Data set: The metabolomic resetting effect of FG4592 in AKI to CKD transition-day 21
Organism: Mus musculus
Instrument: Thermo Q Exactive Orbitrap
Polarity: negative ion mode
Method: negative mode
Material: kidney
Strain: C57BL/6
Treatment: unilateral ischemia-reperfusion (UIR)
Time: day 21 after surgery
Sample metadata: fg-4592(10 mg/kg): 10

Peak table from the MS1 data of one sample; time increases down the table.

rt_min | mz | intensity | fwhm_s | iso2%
8.13 | 286.166 | 3.7e4 | 10 | -
8.14 | 134.046 | 5.1e5 | 6 | -
8.14 | 268.039 | 6.8e4 | 6 | -
8.15 | 198.113 | 7.4e5 | 7 | -
8.15 | 144.065 | 2.1e5 | 11 | -
8.17 | 116.927 | 8.6e5 | 6 | -
8.17 | 116.070 | 6.0e5 | 1 | -
8.18 | 215.032 | 7.0e4 | 56 | -
8.18 | 169.991 | 5.7e4 | 4 | -
8.18 | 126.000 | 3.4e4 | 5 | -
8.18 | 222.059 | 3.4e4 | 4 | -
8.19 | 369.229 | 3.4e4 | 10 | -
8.19 | 387.167 | 3.3e4 | 4 | -
8.20 | 248.006 | 4.1e4 | 4 | -
8.21 | 112.984 | 6.2e5 | 8 | -
8.21 | 272.884 | 1.3e5 | 77 | -
8.21 | 201.113 | 9.6e4 | 8 | -
8.22 | 200.129 | 6.3e4 | 5 | -
8.22 | 314.123 | 4.9e4 | 6 | -
8.22 | 223.064 | 3.3e4 | 5 | -
8.23 | 116.070 | 6.4e5 | 4 | -
8.23 | 134.046 | 5.0e5 | 3 | -
8.23 | 539.124 | 6.1e4 | 3 | -
8.23 | 307.130 | 4.4e4 | 2 | -
8.25 | 313.120 | 2.3e5 | 7 | -
8.25 | 136.998 | 1.8e5 | 3 | -
8.26 | 116.070 | 5.8e5 | 2 | -
8.26 | 151.025 | 3.1e5 | 67 | -
8.27 | 134.046 | 5.5e5 | 3 | -
8.27 | 284.079 | 4.3e5 | 3 | -
8.27 | 267.081 | 3.4e4 | 3 | -
8.28 | 261.071 | 5.4e4 | 3 | -
8.28 | 116.927 | 8.7e5 | 2 | -
8.28 | 514.325 | 1.1e5 | 3 | -
8.28 | 487.307 | 6.7e4 | 4 | -
8.28 | 242.140 | 4.4e4 | 5 | -
8.30 | 117.018 | 2.6e5 | 3 | -
8.30 | 169.086 | 5.3e4 | 9 | -
8.32 | 142.050 | 3.3e5 | 122 | -
8.32 | 134.046 | 5.2e5 | 3 | -
8.32 | 293.064 | 1.0e5 | 4 | -
8.32 | 281.140 | 3.6e4 | 12 | -
8.33 | 116.070 | 6.7e5 | 5 | -
8.35 | 135.970 | 2.1e5 | 74 | -
8.35 | 136.998 | 1.7e5 | 9 | -
8.35 | 208.934 | 1.1e5 | 103 | -
8.35 | 134.046 | 5.3e5 | 2 | -
8.35 | 121.028 | 3.7e5 | 144 | -
8.36 | 87.007 | 4.4e5 | 59 | -
8.36 | 235.953 | 6.9e4 | 51 | -
8.37 | 515.087 | 2.1e5 | 4 | -
8.37 | 234.974 | 4.8e4 | 5 | -
8.38 | 247.155 | 1.2e5 | 7 | -
8.38 | 229.053 | 5.7e4 | 5 | -
8.39 | 387.239 | 6.4e4 | 9 | -
8.40 | 125.034 | 2.5e5 | 20 | -
8.42 | 263.129 | 1.5e5 | 5 | -
8.42 | 221.081 | 1.1e5 | 21 | -
8.42 | 302.198 | 6.8e4 | 10 | -
8.44 | 112.984 | 6.2e5 | 17 | -
8.44 | 320.151 | 8.0e4 | 5 | -
8.44 | 268.156 | 3.3e4 | 4 | -
8.45 | 268.084 | 4.7e4 | 3 | -
8.47 | 273.171 | 8.5e4 | 9 | -
8.47 | 404.105 | 3.3e4 | 28 | -
8.48 | 268.029 | 3.8e4 | 3 | -
8.49 | 393.066 | 2.0e5 | 5 | -
8.50 | 116.070 | 6.5e5 | 7 | -
8.50 | 118.050 | 2.6e5 | 61 | -
8.50 | 157.086 | 7.9e4 | 48 | -
8.51 | 88.039 | 2.4e5 | 156 | -
8.51 | 336.149 | 9.0e4 | 4 | -
8.51 | 379.161 | 5.5e4 | 4 | -
8.51 | 369.132 | 5.0e4 | 4 | -
8.52 | 134.046 | 5.2e5 | 10 | -
8.52 | 396.151 | 5.5e4 | 4 | -
8.53 | 333.008 | 4.3e5 | 4 | -
8.53 | 136.998 | 1.8e5 | 6 | -
8.53 | 265.029 | 7.4e4 | 3 | -
8.54 | 117.018 | 2.8e5 | 12 | -
8.54 | 130.050 | 2.5e5 | 13 | -
8.54 | 303.145 | 8.7e4 | 4 | -
8.55 | 125.034 | 2.4e5 | 8 | -
8.55 | 136.998 | 1.8e5 | 3 | -
8.55 | 210.113 | 6.9e4 | 5 | -
8.55 | 172.039 | 4.1e4 | 13 | -
8.56 | 284.079 | 4.9e5 | 3 | -
8.56 | 487.307 | 8.2e4 | 3 | 30
8.56 | 137.890 | 6.9e4 | 50 | -
8.56 | 116.070 | 6.4e5 | 2 | -
8.56 | 514.325 | 1.1e5 | 3 | -
8.56 | 387.239 | 5.9e4 | 7 | -
8.59 | 228.160 | 6.0e4 | 12 | -
8.59 | 380.175 | 3.7e4 | 4 | -
8.60 | 187.087 | 4.5e5 | 4 | -
8.61 | 363.019 | 1.5e5 | 4 | -
8.61 | 401.218 | 4.7e4 | 7 | -
8.61 | 349.003 | 4.0e4 | 5 | -
8.61 | 265.065 | 3.6e4 | 5 | -
8.61 | 198.113 | 4.1e4 | 5 | -
8.62 | 146.965 | 1.4e5 | 49 | -
8.63 | 137.023 | 2.9e5 | 14 | -
8.63 | 135.893 | 1.8e5 | 79 | -
8.64 | 355.140 | 5.5e5 | 4 | 3
8.64 | 418.136 | 4.7e4 | 4 | -
8.65 | 431.229 | 3.7e4 | 5 | -
8.65 | 136.998 | 1.9e5 | 6 | -
8.68 | 118.050 | 2.5e5 | 14 | -
8.69 | 415.198 | 1.1e5 | 7 | -
8.70 | 112.984 | 6.6e5 | 11 | -
8.70 | 116.070 | 6.6e5 | 8 | -
8.70 | 158.977 | 3.7e5 | 170 | -
8.71 | 381.102 | 1.5e5 | 4 | -
8.71 | 132.899 | 9.8e4 | 51 | -
8.71 | 273.171 | 8.3e4 | 15 | -
8.71 | 309.102 | 4.5e4 | 7 | -
8.71 | 150.888 | 4.1e4 | 21 | -
8.72 | 144.065 | 2.4e5 | 30 | -
8.72 | 373.151 | 6.6e4 | 4 | -
8.73 | 134.046 | 5.3e5 | 9 | -
8.73 | 173.117 | 1.2e5 | 37 | -
8.73 | 225.007 | 5.4e4 | 3 | -
8.73 | 116.070 | 6.4e5 | 3 | -
8.73 | 348.149 | 1.2e5 | 4 | -
8.74 | 117.018 | 2.6e5 | 5 | -
8.75 | 116.034 | 2.4e5 | 55 | -
8.75 | 224.056 | 3.5e4 | 4 | -
8.75 | 371.245 | 3.4e4 | 6 | -
8.76 | 469.154 | 1.4e5 | 12 | -
8.77 | 353.154 | 1.1e5 | 3 | -
8.78 | 337.089 | 4.2e4 | 92 | -
8.78 | 116.070 | 6.5e5 | 2 | -
8.78 | 134.046 | 5.5e5 | 5 | -
8.78 | 308.993 | 3.8e4 | 14 | -
8.79 | 393.066 | 3.3e4 | 4 | -
8.80 | 151.025 | 3.1e5 | 10 | -
8.80 | 291.001 | 5.5e4 | 4 | -
8.80 | 198.113 | 4.7e4 | 6 | -
8.80 | 453.190 | 3.8e4 | 13 | -
8.81 | 112.984 | 6.5e5 | 7 | -
8.81 | 136.998 | 2.3e5 | 26 | -
8.83 | 437.216 | 6.9e4 | 14 | -
8.84 | 368.093 | 8.7e5 | 5 | -
8.84 | 333.930 | 3.6e4 | 4 | -
8.84 | 389.059 | 3.6e4 | 4 | -
8.85 | 255.114 | 6.5e4 | 4 | -
8.85 | 334.166 | 3.8e4 | 3 | -
8.85 | 136.015 | 3.7e4 | 4 | -
8.85 | 419.090 | 3.7e4 | 4 | -
8.85 | 222.048 | 3.5e4 | 3 | -
8.87 | 405.205 | 7.0e5 | 13 | 28
8.87 | 286.166 | 1.9e5 | 5 | -
8.87 | 472.238 | 4.7e4 | 8 | -
8.88 | 395.165 | 1.1e5 | 5 | -
8.88 | 260.096 | 7.1e4 | 4 | -
8.88 | 277.148 | 6.2e4 | 12 | -
8.88 | 251.104 | 6.0e4 | 4 | -
8.88 | 269.140 | 5.1e4 | 14 | -
8.88 | 242.943 | 4.5e4 | 30 | -
8.88 | 657.281 | 4.3e4 | 10 | -
8.89 | 414.214 | 9.3e4 | 5 | -
8.89 | 219.059 | 5.9e4 | 3 | -
8.89 | 229.144 | 5.6e4 | 13 | -
8.89 | 262.112 | 4.7e4 | 2 | -
8.89 | 739.465 | 4.6e4 | 7 | -
8.90 | 116.070 | 7.0e5 | 20 | -
8.90 | 986.516 | 6.5e4 | 8 | -
8.90 | 243.160 | 6.3e4 | 21 | -
8.90 | 324.966 | 4.0e4 | 3 | -
8.92 | 122.023 | 5.3e5 | 51 | -
8.92 | 151.025 | 3.2e5 | 11 | -
8.92 | 146.960 | 1.3e5 | 21 | -
8.92 | 227.128 | 1.3e5 | 12 | -
8.92 | 141.922 | 8.3e4 | 5 | -
8.92 | 931.710 | 3.6e4 | 6 | -
8.92 | 202.090 | 1.0e5 | 4 | -
8.92 | 343.224 | 7.1e4 | 3 | -
8.93 | 253.145 | 5.3e4 | 6 | -
8.93 | 431.229 | 5.0e4 | 9 | -
8.93 | 285.089 | 4.5e4 | 3 | -
8.93 | 986.397 | 4.0e4 | 4 | -
8.93 | 420.124 | 3.4e4 | 2 | -
8.93 | 200.129 | 1.3e5 | 5 | -
8.93 | 300.182 | 1.3e5 | 11 | -
8.93 | 361.203 | 7.3e4 | 4 | -
8.93 | 387.239 | 6.5e4 | 7 | -
8.93 | 175.959 | 3.5e4 | 17 | -
8.94 | 222.113 | 9.8e4 | 5 | -
8.94 | 986.690 | 7.5e4 | 6 | -
8.94 | 986.750 | 5.7e4 | 10 | -
8.94 | 986.571 | 5.3e4 | 4 | -
8.94 | 275.187 | 3.7e4 | 8 | -
8.95 | 305.161 | 7.4e4 | 4 | -
8.95 | 464.183 | 6.7e4 | 20 | -
8.95 | 181.086 | 4.3e4 | 13 | -
8.96 | 337.039 | 4.8e4 | 4 | -
8.96 | 270.171 | 3.8e4 | 10 | -
8.96 | 309.171 | 3.3e4 | 19 | -
8.97 | 207.069 | 5.7e4 | 4 | -
8.98 | 243.124 | 6.6e4 | 11 | -
8.98 | 298.166 | 4.1e4 | 6 | -
8.98 | 986.632 | 3.8e4 | 4 | -
8.99 | 87.007 | 4.5e5 | 80 | -
8.99 | 130.050 | 3.1e5 | 50 | -
8.99 | 314.123 | 1.2e5 | 8 | -
8.99 | 201.022 | 6.2e4 | 4 | -
9.01 | 241.144 | 6.4e4 | 21 | -
9.02 | 357.240 | 5.0e5 | 5 | -
9.02 | 137.023 | 3.3e5 | 32 | -
9.02 | 420.236 | 2.5e5 | 5 | -
9.02 | 141.922 | 2.3e5 | 4 | -
9.02 | 393.217 | 5.3e4 | 5 | -
9.02 | 112.984 | 7.2e5 | 20 | -
9.02 | 313.120 | 6.3e5 | 8 | -
9.02 | 409.224 | 6.0e4 | 3 | -
9.03 | 134.046 | 5.7e5 | 12 | -
9.03 | 421.137 | 4.2e4 | 4 | -
9.03 | 255.160 | 3.8e4 | 16 | -
9.03 | 164.926 | 3.4e4 | 34 | -
9.04 | 224.129 | 1.7e5 | 5 | -
9.04 | 375.132 | 7.3e4 | 4 | -
9.04 | 411.108 | 4.9e4 | 4 | -
9.05 | 277.145 | 4.5e4 | 4 | -
9.06 | 986.870 | 4.7e4 | 5 | -
9.06 | 164.071 | 8.9e5 | 66 | -
9.06 | 387.114 | 4.1e4 | 9 | -
9.07 | 180.988 | 7.2e4 | 12 | -
9.07 | 174.055 | 6.0e4 | 5 | -
9.08 | 337.039 | 5.1e4 | 5 | -
9.09 | 383.211 | 5.1e4 | 4 | -
9.10 | 401.088 | 5.5e4 | 4 | -
9.10 | 241.054 | 4.0e4 | 4 | -
9.11 | 134.046 | 5.8e5 | 5 | -
9.11 | 244.985 | 1.3e5 | 13 | -
9.11 | 414.214 | 4.4e4 | 4 | -
9.12 | 144.065 | 2.4e5 | 54 | -
9.12 | 349.003 | 2.2e5 | 5 | -
9.12 | 240.994 | 5.6e4 | 3 | -
9.13 | 166.017 | 3.3e4 | 26 | -
9.14 | 406.022 | 5.2e4 | 4 | -
9.14 | 447.188 | 4.7e4 | 7 | -
9.16 | 245.049 | 5.7e4 | 4 | -
9.16 | 316.213 | 5.1e4 | 10 | -
9.17 | 465.145 | 2.2e5 | 4 | -
9.18 | 294.139 | 6.8e4 | 3 | -
9.18 | 225.080 | 6.3e4 | 3 | -
9.19 | 116.070 | 6.8e5 | 4 | -
9.19 | 131.034 | 3.2e5 | 201 | -
9.19 | 118.050 | 3.2e5 | 43 | -
9.19 | 355.140 | 4.8e4 | 4 | -
9.19 | 367.213 | 4.1e4 | 23 | -
9.20 | 112.984 | 6.8e5 | 3 | -
9.20 | 134.046 | 5.6e5 | 4 | -
9.20 | 229.054 | 2.2e5 | 6 | -
9.21 | 126.030 | 1.4e5 | 220 | -
9.22 | 166.043 | 4.1e4 | 15 | -
9.22 | 151.025 | 3.2e5 | 13 | -
9.22 | 337.039 | 9.4e4 | 4 | -
9.22 | 315.175 | 8.9e4 | 4 | -
9.23 | 116.070 | 6.7e5 | 3 | -
9.23 | 117.018 | 2.9e5 | 32 | -
9.23 | 269.140 | 4.3e4 | 6 | -
9.23 | 347.244 | 3.7e4 | 8 | -
9.24 | 222.113 | 1.7e5 | 4 | -
9.26 | 349.003 | 2.1e5 | 4 | -
9.26 | 371.135 | 6.8e4 | 5 | -
9.26 | 286.095 | 4.9e4 | 3 | -
9.28 | 387.203 | 7.8e4 | 4 | -
9.28 | 341.115 | 6.9e4 | 7 | -
9.28 | 313.120 | 6.3e5 | 7 | -
9.28 | 185.117 | 5.3e4 | 15 | -
9.29 | 116.070 | 7.5e5 | 11 | -
9.30 | 112.984 | 6.8e5 | 7 | -
9.30 | 134.046 | 5.9e5 | 6 | -
9.30 | 327.136 | 4.3e4 | 7 | -
9.30 | 151.025 | 3.1e5 | 2 | -
9.30 | 343.140 | 1.1e5 | 4 | -
9.31 | 297.134 | 4.1e4 | 4 | -
9.32 | 321.044 | 1.4e5 | 3 | -
9.32 | 351.054 | 4.0e4 | 5 | -
9.32 | 420.124 | 3.9e4 | 3 | -
9.34 | 146.907 | 3.6e4 | 48 | -
9.36 | 151.025 | 3.8e5 | 85 | -
9.36 | 132.029 | 3.4e4 | 21 | -
9.37 | 117.018 | 2.8e5 | 3 | -
9.38 | 141.922 | 7.3e5 | 15 | -
9.38 | 408.167 | 1.3e5 | 3 | -
9.38 | 514.285 | 4.4e4 | 4 | -
9.38 | 294.954 | 3.4e4 | 19 | -
9.39 | 134.023 | 3.7e4 | 7 | -
9.41 | 117.018 | 2.6e5 | 3 | -
9.41 | 88.039 | 2.4e5 | 6 | -
9.41 | 239.129 | 6.6e4 | 5 | -
9.42 | 569.334 | 1.1e5 | 7 | -
9.43 | 268.065 | 3.9e5 | 5 | 5
9.43 | 252.034 | 9.1e4 | 5 | -
9.43 | 615.340 | 5.8e4 | 7 | -
9.43 | 226.144 | 4.7e4 | 4 | -
9.45 | 141.922 | 8.9e5 | 6 | -
9.45 | 112.984 | 7.1e5 | 15 | -
9.45 | 242.176 | 6.8e5 | 10 | -
9.45 | 134.046 | 5.8e5 | 9 | -
9.45 | 137.023 | 3.1e5 | 12 | -
9.45 | 117.018 | 2.8e5 | 10 | -
9.45 | 235.953 | 5.7e4 | 18 | -
9.45 | 570.337 | 4.0e4 | 7 | -
9.46 | 125.034 | 2.7e5 | 55 | -
9.46 | 116.034 | 2.7e5 | 88 | -
9.46 | 115.919 | 2.0e5 | 83 | -
9.46 | 137.890 | 9.2e4 | 48 | -
9.46 | 215.032 | 8.6e4 | 46 | -
9.46 | 316.890 | 3.6e4 | 46 | -
9.47 | 360.149 | 4.0e4 | 4 | -
9.48 | 136.890 | 6.8e5 | 30 | -
9.48 | 244.155 | 1.0e5 | 5 | -
9.48 | 207.138 | 4.3e4 | 4 | -
9.48 | 415.271 | 3.9e4 | 8 | -
9.49 | 134.046 | 5.5e5 | 3 | -
9.49 | 237.113 | 8.4e4 | 6 | -
9.49 | 470.857 | 3.3e4 | 8 | -
9.52 | 116.070 | 7.2e5 | 7 | -
9.52 | 134.046 | 5.9e5 | 4 | -
9.52 | 118.050 | 2.8e5 | 5 | -
9.52 | 88.039 | 2.5e5 | 17 | -
9.53 | 226.994 | 9.2e4 | 6 | -
9.54 | 137.023 | 2.8e5 | 3 | -
9.55 | 321.044 | 3.6e4 | 5 | -
9.56 | 125.034 | 2.5e5 | 6 | -
9.56 | 514.285 | 1.2e5 | 3 | -
9.57 | 380.158 | 1.7e5 | 4 | -
9.57 | 370.129 | 3.6e4 | 4 | -
9.58 | 187.133 | 8.3e4 | 36 | -
9.58 | 125.899 | 3.3e4 | 18 | -
9.59 | 353.034 | 7.3e5 | 6 | 4
9.59 | 116.070 | 7.1e5 | 4 | -
9.59 | 241.073 | 5.7e5 | 3 | -
9.59 | 236.096 | 2.5e5 | 5 | -
9.59 | 370.232 | 1.2e5 | 10 | -
9.59 | 177.902 | 1.0e5 | 45 | -
9.60 | 221.081 | 1.1e5 | 7 | -
9.60 | 405.205 | 4.4e4 | 11 | -
9.60 | 169.086 | 3.8e4 | 24 | -
9.61 | 135.893 | 2.6e5 | 39 | -
9.61 | 132.899 | 1.4e5 | 47 | -
9.61 | 230.986 | 1.1e5 | 5 | -
9.62 | 377.070 | 9.0e5 | 8 | 4
9.62 | 369.229 | 5.2e5 | 10 | -
9.62 | 137.023 | 3.1e5 | 13 | -
9.62 | 294.982 | 6.4e4 | 5 | -
9.64 | 150.888 | 9.6e4 | 38 | -
9.64 | 386.970 | 5.6e4 | 38 | -
9.65 | 116.070 | 7.2e5 | 6 | -
9.66 | 209.154 | 1.1e5 | 9 | -
9.67 | 287.056 | 6.7e4 | 4 | -
9.67 | 254.148 | 4.8e4 | 11 | -
9.68 | 125.899 | 3.6e4 | 8 | -
9.69 | 193.090 | 9.8e4 | 5 | -
9.69 | 275.096 | 6.1e5 | 4 | 5
9.69 | 397.260 | 6.2e4 | 13 | -
9.70 | 118.049 | 3.0e5 | 9 | -
9.70 | 117.018 | 3.0e5 | 8 | -
9.71 | 308.993 | 9.9e4 | 36 | -
9.71 | 226.966 | 5.1e4 | 59 | -
9.72 | 135.970 | 2.9e5 | 82 | -
9.72 | 583.361 | 3.8e4 | 11 | -
9.72 | 112.984 | 7.4e5 | 13 | -
9.72 | 253.145 | 2.6e5 | 10 | -
9.72 | 144.065 | 2.3e5 | 11 | -
9.72 | 166.043 | 3.8e4 | 21 | -
9.73 | 116.070 | 7.3e5 | 3 | -
9.73 | 134.046 | 6.4e5 | 10 | -
9.73 | 136.039 | 1.1e5 | 296 | -
9.73 | 319.176 | 8.3e4 | 3 | -
9.74 | 88.039 | 2.7e5 | 9 | -
9.74 | 314.198 | 4.4e4 | 9 | -
9.74 | 238.145 | 1.2e5 | 5 | -
9.74 | 512.269 | 6.5e4 | 4 | -
9.74 | 606.245 | 5.7e4 | 3 | -
9.76 | 118.898 | 6.3e4 | 42 | -
9.77 | 226.144 | 1.4e5 | 5 | -
9.78 | 195.069 | 6.0e4 | 5 | -
9.80 | 130.050 | 2.3e5 | 3 | -
9.81 | 117.018 | 2.9e5 | 12 | -
9.81 | 127.050 | 7.1e4 | 412 | -
9.81 | 125.898 | 3.5e4 | 5 | -
9.82 | 116.070 | 7.0e5 | 4 | -
9.82 | 149.034 | 2.6e5 | 3 | -
9.82 | 268.947 | 7.6e4 | 4 | -
9.82 | 266.950 | 7.4e4 | 3 | -
9.82 | 383.244 | 4.4e4 | 9 | -
9.82 | 329.946 | 4.3e4 | 2 | -
9.82 | 331.943 | 3.8e4 | 3 | -
9.82 | 392.187 | 3.6e4 | 4 | -
9.82 | 362.147 | 3.3e4 | 4 | -
9.83 | 329.191 | 3.2e5 | 4 | -
9.83 | 241.144 | 4.0e4 | 25 | -
9.84 | 112.984 | 7.4e5 | 6 | -
9.84 | 152.885 | 3.4e4 | 20 | -
9.84 | 402.996 | 3.4e4 | 30 | -
9.84 | 134.046 | 6.3e5 | 3 | -
